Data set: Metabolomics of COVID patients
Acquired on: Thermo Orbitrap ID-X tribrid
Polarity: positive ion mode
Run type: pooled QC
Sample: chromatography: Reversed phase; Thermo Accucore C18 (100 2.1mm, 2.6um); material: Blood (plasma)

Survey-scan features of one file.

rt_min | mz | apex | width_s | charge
2.74 | 217.118 | 2.0e5 | 5 | -
2.75 | 102.055 | 1.4e6 | 22 | -
2.75 | 148.976 | 1.7e5 | 33 | -
2.75 | 191.082 | 1.7e5 | 4 | -
2.75 | 354.012 | 1.6e5 | 22 | -
2.76 | 159.076 | 7.0e5 | 21 | -
2.76 | 262.038 | 5.6e5 | 16 | -
2.76 | 190.144 | 2.9e5 | 5 | -
2.76 | 136.954 | 2.4e5 | 27 | -
2.77 | 293.107 | 6.8e5 | 19 | -
2.77 | 188.128 | 1.8e5 | 4 | -
2.77 | 244.064 | 1.7e5 | 4 | -
2.78 | 79.021 | 7.2e5 | 10 | -
2.79 | 116.986 | 1.2e6 | 11 | -
2.79 | 136.039 | 3.0e5 | 6 | -
2.79 | 168.066 | 2.1e5 | 6 | -
2.80 | 175.031 | 8.6e5 | 51 | -
2.80 | 293.089 | 7.9e5 | 29 | -
2.80 | 149.023 | 5.9e5 | 174 | -
2.80 | 235.085 | 4.6e5 | 21 | -
2.80 | 245.150 | 4.4e5 | 6 | -
2.80 | 187.058 | 3.1e5 | 5 | -
2.80 | 129.066 | 1.9e5 | 16 | -
2.81 | 294.096 | 6.1e5 | 23 | -
2.81 | 462.176 | 3.3e5 | 4 | 1
2.81 | 182.081 | 2.7e5 | 14 | -
2.81 | 288.144 | 2.7e5 | 4 | -
2.81 | 162.058 | 2.1e5 | 5 | -
2.82 | 160.060 | 1.1e6 | 14 | -
2.82 | 101.060 | 4.7e5 | 6 | -
2.82 | 189.052 | 2.0e5 | 4 | -
2.83 | 151.097 | 9.2e5 | 4 | 1
2.83 | 235.049 | 6.9e5 | 4 | -
2.83 | 89.060 | 2.6e5 | 5 | -
2.84 | 220.021 | 4.2e5 | 5 | -
2.84 | 152.071 | 1.9e5 | 6 | -
2.84 | 175.048 | 1.9e5 | 6 | -
2.85 | 115.039 | 1.6e5 | 7 | -
2.85 | 104.948 | 1.6e5 | 23 | -
2.86 | 136.076 | 1.2e6 | 5 | 1
2.86 | 118.065 | 2.2e5 | 4 | -
2.87 | 224.128 | 7.7e5 | 4 | 1
2.87 | 146.060 | 7.4e5 | 5 | 1
2.87 | 163.087 | 5.6e5 | 4 | -
2.87 | 120.045 | 4.4e5 | 4 | -
2.87 | 180.102 | 2.9e5 | 5 | -
2.87 | 150.055 | 2.0e5 | 5 | -
2.87 | 210.089 | 1.5e5 | 5 | -
2.88 | 174.055 | 2.6e5 | 5 | -
2.88 | 416.111 | 1.8e5 | 3 | -
2.89 | 244.014 | 4.2e5 | 51 | -
2.90 | 276.144 | 6.6e5 | 5 | 1
2.90 | 235.087 | 4.4e5 | 5 | -
2.90 | 160.097 | 2.9e5 | 5 | -
2.90 | 371.145 | 1.5e5 | 3 | -
2.91 | 294.155 | 5.1e5 | 6 | 1
2.91 | 118.050 | 1.6e5 | 56 | -
2.91 | 84.081 | 1.4e5 | 9 | -
2.92 | 195.065 | 9.1e5 | 4 | 1
2.92 | 184.060 | 7.3e5 | 7 | -
2.92 | 219.134 | 4.3e5 | 5 | -
2.92 | 98.060 | 2.0e5 | 7 | -
2.92 | 215.048 | 1.5e5 | 4 | -
2.93 | 257.113 | 1.5e6 | 5 | 1
2.93 | 293.108 | 7.9e5 | 9 | -
2.93 | 235.099 | 5.3e5 | 11 | -
2.94 | 127.073 | 1.7e5 | 5 | -
2.94 | 137.049 | 1.5e5 | 2 | -
2.94 | 189.043 | 1.2e6 | 5 | -
2.94 | 144.040 | 2.1e5 | 4 | -
2.94 | 291.070 | 1.5e5 | 4 | -
2.95 | 102.055 | 1.5e6 | 5 | 1
2.95 | 102.128 | 1.3e6 | 5 | -
2.95 | 120.081 | 7.4e5 | 3 | -
2.95 | 123.055 | 5.0e5 | 4 | -
2.95 | 293.111 | 3.1e5 | 10 | -
2.95 | 321.086 | 2.9e5 | 3 | -
2.95 | 138.043 | 2.8e5 | 3 | -
2.95 | 235.102 | 2.2e5 | 4 | -
2.95 | 275.080 | 1.7e5 | 3 | -
2.95 | 189.064 | 1.6e5 | 5 | -
2.96 | 141.052 | 1.5e6 | 4 | 1
2.96 | 235.099 | 5.7e5 | 18 | -
2.96 | 88.076 | 5.2e5 | 10 | -
2.96 | 220.995 | 2.7e5 | 5 | -
2.96 | 355.011 | 2.7e5 | 52 | -
2.96 | 87.081 | 2.4e5 | 5 | -
2.96 | 307.106 | 2.3e5 | 4 | -
2.96 | 522.089 | 2.2e5 | 10 | -
2.96 | 83.049 | 1.6e5 | 7 | -
2.97 | 254.161 | 2.7e5 | 4 | -
2.97 | 221.033 | 2.0e5 | 5 | -
2.97 | 293.114 | 1.8e5 | 7 | -
2.97 | 252.123 | 1.5e5 | 5 | -
2.98 | 326.087 | 3.6e5 | 4 | -
2.98 | 284.149 | 3.0e5 | 4 | -
2.99 | 201.007 | 1.5e5 | 3 | -
3.01 | 202.144 | 3.1e5 | 4 | -
3.01 | 172.097 | 2.0e5 | 3 | -
3.02 | 95.049 | 1.5e6 | 2 | -
3.02 | 77.039 | 2.9e5 | 4 | -
3.03 | 316.096 | 3.7e5 | 4 | -
3.04 | 453.083 | 4.1e5 | 6 | -
3.04 | 109.065 | 3.9e5 | 5 | -
3.04 | 148.076 | 3.4e5 | 6 | -
3.04 | 165.492 | 2.7e5 | 3 | -
3.04 | 331.165 | 2.0e5 | 5 | -
3.05 | 91.054 | 1.6e6 | 5 | 1
3.05 | 102.047 | 4.0e5 | 4 | -
3.05 | 119.073 | 3.8e5 | 6 | -
3.05 | 165.079 | 2.4e5 | 6 | -
3.05 | 118.065 | 2.4e5 | 5 | -
3.05 | 664.347 | 2.3e5 | 5 | -
3.05 | 331.054 | 1.6e5 | 6 | -
3.06 | 79.054 | 1.3e6 | 4 | -
3.06 | 511.089 | 1.1e6 | 7 | 1
3.06 | 93.070 | 9.5e5 | 6 | -
3.06 | 94.042 | 8.4e5 | 6 | -
3.06 | 188.068 | 7.6e5 | 3 | -
3.06 | 77.039 | 6.9e5 | 6 | -
3.06 | 250.039 | 6.2e5 | 3 | -
3.06 | 279.101 | 5.6e5 | 5 | -
3.06 | 316.084 | 4.4e5 | 3 | -
3.06 | 105.070 | 2.5e5 | 7 | -
3.06 | 73.816 | 1.9e5 | 5 | -
3.06 | 257.074 | 1.8e5 | 26 | -
3.07 | 447.107 | 7.1e5 | 5 | -
3.07 | 324.156 | 5.0e5 | 3 | -
3.07 | 135.080 | 2.9e5 | 8 | -
3.08 | 217.118 | 4.7e5 | 5 | -
3.08 | 384.122 | 3.9e5 | 5 | -
3.08 | 250.129 | 3.6e5 | 4 | -
3.08 | 204.087 | 1.9e5 | 4 | -
3.09 | 220.064 | 2.7e5 | 23 | -
3.09 | 234.109 | 2.0e5 | 3 | -
3.10 | 235.085 | 4.5e5 | 3 | -
3.10 | 199.108 | 2.8e5 | 4 | -
3.11 | 127.050 | 2.6e5 | 3 | -
3.11 | 146.081 | 2.1e5 | 11 | -
3.11 | 230.139 | 1.9e5 | 6 | -
3.12 | 102.055 | 1.5e6 | 2 | -
3.12 | 367.991 | 2.2e5 | 29 | -
3.12 | 142.086 | 1.5e5 | 6 | -
3.13 | 270.170 | 3.9e5 | 4 | -
3.13 | 117.055 | 1.5e5 | 22 | -
3.14 | 98.984 | 8.8e5 | 9 | -
3.14 | 122.096 | 2.1e5 | 7 | -
3.14 | 522.089 | 1.7e5 | 9 | -
3.14 | 364.099 | 1.5e5 | 4 | -
3.15 | 221.005 | 3.6e5 | 7 | -
3.15 | 189.123 | 1.7e5 | 4 | -
3.16 | 102.055 | 1.4e6 | 3 | -
3.16 | 165.066 | 1.5e5 | 3 | -
3.17 | 116.986 | 1.6e6 | 7 | -
3.17 | 293.089 | 8.1e5 | 16 | -
3.17 | 235.085 | 4.8e5 | 20 | -
3.17 | 208.100 | 4.5e5 | 4 | -
3.17 | 144.992 | 2.8e5 | 20 | -
3.17 | 136.954 | 2.2e5 | 8 | -
3.17 | 130.086 | 2.2e5 | 9 | -
3.18 | 180.138 | 6.2e5 | 10 | -
3.18 | 317.056 | 2.9e5 | 29 | -
3.19 | 271.093 | 6.3e5 | 5 | 1
3.21 | 116.986 | 1.4e6 | 5 | -
3.21 | 493.181 | 7.7e5 | 6 | -
3.21 | 241.093 | 2.4e5 | 5 | -
3.23 | 347.076 | 7.9e5 | 5 | 2
3.23 | 167.056 | 6.0e5 | 5 | -
3.23 | 241.070 | 4.3e5 | 6 | -
3.23 | 229.155 | 2.7e5 | 6 | -
3.24 | 350.084 | 1.8e6 | 7 | 1
3.24 | 235.097 | 1.0e6 | 3 | -
3.24 | 345.129 | 9.7e5 | 6 | 1
3.24 | 388.135 | 7.0e5 | 6 | 1
3.24 | 293.107 | 6.2e5 | 18 | -
3.24 | 110.060 | 5.6e5 | 6 | -
3.24 | 235.101 | 4.6e5 | 4 | -
3.24 | 329.574 | 3.0e5 | 7 | -
3.24 | 494.185 | 2.4e5 | 5 | -
3.24 | 366.058 | 2.3e5 | 6 | -
3.24 | 235.103 | 2.2e5 | 14 | -
3.24 | 373.160 | 2.1e5 | 6 | -
3.24 | 148.039 | 1.8e5 | 4 | -
3.24 | 461.140 | 1.7e5 | 7 | -
3.25 | 366.049 | 8.0e5 | 6 | 1
3.25 | 98.984 | 7.9e5 | 3 | -
3.25 | 293.108 | 7.4e5 | 21 | -
3.25 | 412.055 | 6.9e5 | 7 | 1
3.25 | 655.198 | 3.5e5 | 4 | 1
3.25 | 216.069 | 3.2e5 | 7 | -
3.25 | 427.171 | 3.1e5 | 5 | -
3.25 | 504.182 | 2.4e5 | 6 | 1
3.25 | 384.022 | 2.0e5 | 6 | -
3.25 | 293.082 | 1.5e5 | 10 | -
3.26 | 182.067 | 3.8e5 | 5 | -
3.27 | 384.122 | 3.8e5 | 5 | -
3.27 | 190.090 | 3.6e5 | 87 | -
3.27 | 202.144 | 3.5e5 | 5 | -
3.27 | 384.060 | 1.9e5 | 7 | -
3.28 | 263.087 | 6.2e5 | 111 | -
3.29 | 183.051 | 4.8e5 | 5 | -
3.29 | 261.156 | 2.2e5 | 5 | -
3.30 | 186.058 | 1.2e6 | 5 | 1
3.30 | 218.139 | 1.7e5 | 8 | -
3.31 | 116.986 | 1.6e6 | 3 | -
3.32 | 102.055 | 1.6e6 | 8 | -
3.34 | 310.129 | 1.1e6 | 6 | 1
3.34 | 347.013 | 5.0e5 | 29 | -
3.34 | 174.991 | 4.8e5 | 28 | -
3.35 | 116.986 | 1.8e6 | 5 | -
3.35 | 221.092 | 1.3e6 | 5 | 1
3.35 | 102.128 | 9.3e5 | 34 | -
3.35 | 293.089 | 6.8e5 | 16 | -
3.35 | 146.118 | 4.0e5 | 5 | -
3.35 | 344.014 | 3.8e5 | 28 | -
3.36 | 331.045 | 8.0e5 | 30 | 1
3.36 | 258.091 | 6.8e5 | 5 | 1
3.36 | 243.080 | 3.7e5 | 4 | -
3.36 | 286.144 | 1.6e5 | 4 | -
3.37 | 237.087 | 1.4e6 | 5 | 1
3.37 | 186.112 | 8.3e5 | 5 | 1
3.37 | 175.031 | 8.1e5 | 12 | 2
3.37 | 131.961 | 2.6e5 | 28 | -
3.37 | 114.091 | 2.0e5 | 5 | -
3.38 | 187.108 | 2.0e5 | 5 | -
3.38 | 209.090 | 1.5e5 | 5 | -
3.39 | 98.984 | 9.7e5 | 16 | -
3.39 | 142.086 | 5.3e5 | 4 | -
3.39 | 199.108 | 3.1e5 | 8 | -
3.39 | 302.020 | 2.7e5 | 29 | -
3.39 | 104.948 | 1.8e5 | 54 | -
3.39 | 170.081 | 1.8e5 | 5 | -
3.40 | 354.012 | 1.6e5 | 22 | -
3.41 | 235.086 | 4.5e5 | 12 | -
3.41 | 290.600 | 1.5e5 | 8 | -
3.42 | 173.129 | 1.5e5 | 6 | -
3.43 | 283.097 | 6.1e5 | 6 | 1
3.43 | 199.144 | 5.2e5 | 6 | -
3.43 | 221.126 | 3.0e5 | 6 | -
3.43 | 98.060 | 2.6e5 | 5 | -
3.43 | 168.583 | 1.8e5 | 4 | -
3.44 | 184.028 | 1.4e6 | 8 | 1
3.44 | 101.073 | 8.3e5 | 7 | -
3.44 | 202.001 | 1.7e5 | 9 | -
3.44 | 82.065 | 1.5e5 | 9 | -
3.45 | 102.055 | 1.4e6 | 2 | -
3.45 | 293.089 | 6.3e5 | 7 | -
3.45 | 101.060 | 2.4e5 | 7 | -
3.45 | 218.118 | 2.3e5 | 4 | -
3.46 | 167.056 | 7.1e5 | 4 | 1
3.46 | 439.426 | 4.9e5 | 5 | -
3.46 | 69.034 | 2.1e5 | 11 | -
3.47 | 169.097 | 6.9e5 | 5 | -
3.48 | 125.071 | 1.1e6 | 6 | 1
3.48 | 211.108 | 5.2e5 | 5 | -
3.48 | 233.033 | 1.7e5 | 5 | -
3.48 | 171.063 | 1.5e5 | 4 | -
3.48 | 153.041 | 1.5e5 | 3 | -
3.49 | 170.118 | 2.3e5 | 6 | -
3.49 | 293.115 | 1.9e5 | 12 | -
3.51 | 223.108 | 1.5e5 | 4 | -
3.52 | 203.023 | 6.4e5 | 4 | -
3.52 | 366.112 | 5.0e5 | 4 | 1
3.52 | 349.085 | 3.2e5 | 5 | -
3.53 | 348.104 | 8.3e5 | 4 | 1
3.53 | 293.107 | 5.6e5 | 28 | -
3.53 | 158.027 | 3.2e5 | 4 | -
3.54 | 318.112 | 1.5e5 | 4 | -
3.55 | 302.160 | 7.4e5 | 4 | 1
3.55 | 205.118 | 4.2e5 | 25 | -
3.55 | 206.048 | 1.5e5 | 4 | -
3.56 | 102.055 | 1.4e6 | 8 | -
3.56 | 430.421 | 7.3e5 | 8 | -
3.56 | 231.170 | 3.8e5 | 4 | -
3.56 | 229.155 | 3.6e5 | 5 | -
3.56 | 101.073 | 1.8e5 | 2 | -
3.56 | 249.090 | 1.6e5 | 5 | -
3.57 | 430.922 | 1.7e5 | 5 | -
3.57 | 235.085 | 5.9e5 | 13 | -
3.58 | 217.082 | 9.8e5 | 69 | -
3.58 | 331.054 | 1.5e5 | 8 | -
3.59 | 821.887 | 8.8e5 | 6 | 1
3.60 | 298.115 | 3.0e5 | 4 | -
3.60 | 211.071 | 2.6e5 | 4 | -
3.60 | 240.079 | 2.4e5 | 5 | -
3.61 | 128.046 | 1.6e6 | 2 | -
3.61 | 137.060 | 1.6e5 | 6 | -
3.62 | 179.070 | 3.8e5 | 3 | -
3.62 | 136.076 | 2.9e5 | 5 | -
3.62 | 227.103 | 2.9e5 | 6 | -
3.63 | 151.061 | 1.5e6 | 5 | 1
3.63 | 173.069 | 6.2e5 | 5 | 1
3.63 | 120.044 | 5.6e5 | 5 | -
3.63 | 283.104 | 5.2e5 | 3 | -
3.63 | 195.076 | 4.7e5 | 5 | -
3.64 | 206.085 | 1.5e5 | 9 | -
3.65 | 157.083 | 5.6e5 | 5 | -
3.65 | 144.102 | 3.3e5 | 6 | -
3.66 | 293.088 | 7.2e5 | 15 | -
3.66 | 326.146 | 3.4e5 | 5 | -
3.66 | 219.054 | 3.3e5 | 3 | -
3.66 | 380.148 | 1.5e5 | 4 | -
3.67 | 294.096 | 5.5e5 | 11 | -
3.67 | 192.099 | 1.7e5 | 5 | -
3.67 | 158.081 | 1.6e5 | 7 | -
3.67 | 148.976 | 1.5e5 | 5 | -
3.68 | 102.055 | 1.7e6 | 7 | -
3.68 | 269.059 | 9.2e5 | 4 | 1
3.68 | 167.056 | 3.6e5 | 5 | -
3.68 | 334.186 | 3.1e5 | 5 | 1
3.68 | 207.088 | 1.9e5 | 4 | -
3.68 | 227.048 | 1.6e5 | 5 | -
3.69 | 235.102 | 2.5e5 | 17 | -
3.69 | 152.969 | 1.7e5 | 32 | -
3.69 | 145.043 | 1.6e5 | 5 | -
3.69 | 247.129 | 1.5e5 | 5 | -
3.71 | 160.060 | 1.2e6 | 49 | -
3.71 | 293.090 | 7.5e5 | 12 | -
3.71 | 176.074 | 3.5e5 | 11 | -
3.72 | 86.097 | 8.5e5 | 15 | -
3.72 | 130.965 | 6.7e5 | 114 | -
3.72 | 84.045 | 6.0e5 | 77 | -
3.72 | 294.206 | 2.3e5 | 5 | -
3.74 | 102.055 | 1.6e6 | 2 | -
3.74 | 79.021 | 4.5e5 | 5 | -
3.74 | 136.954 | 3.0e5 | 46 | -
3.74 | 358.179 | 1.9e5 | 12 | -
3.74 | 222.112 | 1.7e5 | 4 | -
3.74 | 338.052 | 1.6e5 | 5 | -
3.74 | 100.078 | 1.5e5 | 5 | -
3.75 | 235.085 | 4.9e5 | 22 | -
3.75 | 107.049 | 4.4e5 | 4 | -
3.75 | 293.114 | 1.8e5 | 24 | -
3.76 | 302.196 | 2.3e5 | 4 | -
3.77 | 72.081 | 2.1e5 | 13 | -
3.77 | 201.073 | 1.8e5 | 4 | -
3.78 | 102.055 | 1.6e6 | 4 | -
3.78 | 242.100 | 1.6e5 | 5 | -
3.79 | 86.060 | 2.6e5 | 33 | -
3.80 | 166.026 | 1.2e6 | 24 | -
3.81 | 276.181 | 1.3e6 | 5 | 1
3.81 | 111.044 | 4.7e5 | 4 | -
3.81 | 243.065 | 2.5e5 | 5 | -
3.82 | 224.116 | 1.2e6 | 5 | 1
3.82 | 258.024 | 7.3e5 | 5 | -
3.82 | 166.123 | 3.2e5 | 5 | -
3.82 | 260.043 | 2.7e5 | 3 | -
3.82 | 184.528 | 2.6e5 | 5 | -
3.82 | 324.059 | 1.8e5 | 5 | -
3.82 | 274.119 | 1.7e5 | 3 | -
3.82 | 384.568 | 1.5e5 | 3 | -
3.82 | 85.089 | 1.5e5 | 4 | -
3.83 | 227.006 | 6.2e5 | 5 | -
3.83 | 233.079 | 5.1e5 | 4 | -
3.83 | 148.112 | 4.8e5 | 6 | -
3.83 | 279.075 | 4.1e5 | 5 | -
3.83 | 413.571 | 3.7e5 | 5 | 2
3.83 | 223.004 | 1.7e5 | 5 | -
3.83 | 173.535 | 1.7e5 | 3 | -
3.83 | 183.033 | 1.6e5 | 5 | -
3.84 | 311.124 | 8.9e5 | 5 | 1
3.84 | 89.060 | 2.8e5 | 4 | -
3.84 | 247.058 | 1.8e5 | 3 | -
3.84 | 240.181 | 1.8e5 | 5 | -
3.84 | 133.086 | 1.7e5 | 6 | -
3.85 | 337.015 | 1.8e5 | 21 | -
3.85 | 192.032 | 1.8e5 | 13 | -
3.87 | 160.060 | 1.2e6 | 9 | -
3.87 | 209.102 | 7.2e5 | 5 | -
3.88 | 221.033 | 6.7e5 | 7 | -
3.88 | 321.086 | 4.5e5 | 5 | -
3.88 | 302.020 | 2.7e5 | 42 | -
3.88 | 275.080 | 1.7e5 | 3 | -
3.89 | 281.113 | 7.0e5 | 5 | 1
3.89 | 220.996 | 5.5e5 | 6 | -
3.89 | 233.033 | 2.3e5 | 4 | -
3.89 | 143.034 | 1.8e5 | 30 | -
3.89 | 178.084 | 1.6e5 | 13 | -
3.90 | 171.063 | 3.5e5 | 4 | -
3.90 | 177.090 | 2.1e5 | 3 | -
3.90 | 222.991 | 1.9e5 | 7 | -
3.90 | 225.058 | 1.6e5 | 6 | -
3.90 | 235.104 | 1.6e5 | 11 | -
3.90 | 187.045 | 1.5e5 | 6 | -
3.90 | 224.165 | 6.9e5 | 13 | -
3.90 | 293.090 | 6.2e5 | 3 | -
3.90 | 218.129 | 5.6e5 | 5 | -
3.90 | 139.073 | 1.4e5 | 13 | -
3.91 | 293.088 | 7.3e5 | 24 | -
3.91 | 127.087 | 2.2e5 | 5 | -
3.92 | 154.061 | 1.7e6 | 5 | -
3.92 | 247.129 | 9.8e5 | 5 | 1
3.92 | 286.104 | 8.5e5 | 5 | 1
3.92 | 112.051 | 4.9e5 | 5 | -
3.92 | 84.081 | 4.2e5 | 7 | -
3.92 | 234.080 | 1.8e5 | 6 | -
3.93 | 334.186 | 6.5e5 | 4 | 1
3.93 | 194.118 | 2.7e5 | 6 | -
3.94 | 290.160 | 5.5e5 | 6 | -
3.94 | 279.134 | 3.2e5 | 5 | -
